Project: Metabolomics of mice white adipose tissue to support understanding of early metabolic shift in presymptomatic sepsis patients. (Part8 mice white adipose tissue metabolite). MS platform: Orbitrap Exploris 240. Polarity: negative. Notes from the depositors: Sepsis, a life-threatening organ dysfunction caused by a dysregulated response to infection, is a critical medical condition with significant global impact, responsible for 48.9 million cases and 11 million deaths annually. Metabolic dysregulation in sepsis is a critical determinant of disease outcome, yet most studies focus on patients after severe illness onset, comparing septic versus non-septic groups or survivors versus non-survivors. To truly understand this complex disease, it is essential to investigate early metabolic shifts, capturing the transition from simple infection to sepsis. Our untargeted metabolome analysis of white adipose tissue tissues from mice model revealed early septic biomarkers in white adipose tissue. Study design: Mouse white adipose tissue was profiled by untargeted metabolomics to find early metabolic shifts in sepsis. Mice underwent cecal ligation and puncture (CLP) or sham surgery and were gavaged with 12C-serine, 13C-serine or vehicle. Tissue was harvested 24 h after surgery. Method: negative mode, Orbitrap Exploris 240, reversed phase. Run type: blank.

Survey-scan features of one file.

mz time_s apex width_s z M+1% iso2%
386.931 470 1.2e5 3 - - -
326.903 472 4.0e5 92 1 11 -
459.981 475 1.5e5 3 - - -
404.846 478 1.6e5 86 - - -
293.176 478 6.6e5 3 1 16 -
428.070 478 2.8e5 3 1 19 22
438.098 478 2.2e5 3 - - -
474.835 480 1.5e5 90 - - -
207.139 481 9.5e5 3 1 13 -
331.249 482 2.7e5 3 - - -
239.129 482 2.3e5 3 - - -
463.967 482 1.5e5 7 1 33 45
473.996 482 3.1e5 7 - - -
429.988 483 3.9e5 3 - - -
419.959 483 3.4e5 3 - - -
401.993 483 1.3e5 3 - - -
243.160 484 1.4e5 3 - - -
421.956 484 1.4e5 3 - - -
223.901 486 1.3e5 9 - - -
100.934 486 2.0e6 31 - - -
192.929 486 1.4e5 88 - - -
240.872 486 1.3e5 57 - - -
145.931 487 2.3e6 41 - - -
390.044 487 3.9e5 3 1 19 -
380.015 487 3.1e5 3 - - -
336.025 487 2.7e5 4 1 17 36
334.010 487 2.1e5 3 - - -
344.038 487 1.8e5 3 - - -
420.841 487 1.4e5 73 - - -
382.012 487 1.2e5 3 - - -
346.054 488 3.5e5 4 1 23 -
335.862 488 1.5e5 78 - - -
227.165 488 1.5e5 4 - - -
457.311 488 1.3e5 2 - - -
411.305 489 2.2e5 3 - - -
618.764 491 2.1e5 81 1 29 -
203.906 493 2.8e5 86 - - -
194.082 494 3.3e5 3 - - -
142.914 496 2.4e5 9 - - -
129.867 496 1.7e5 64 - - -
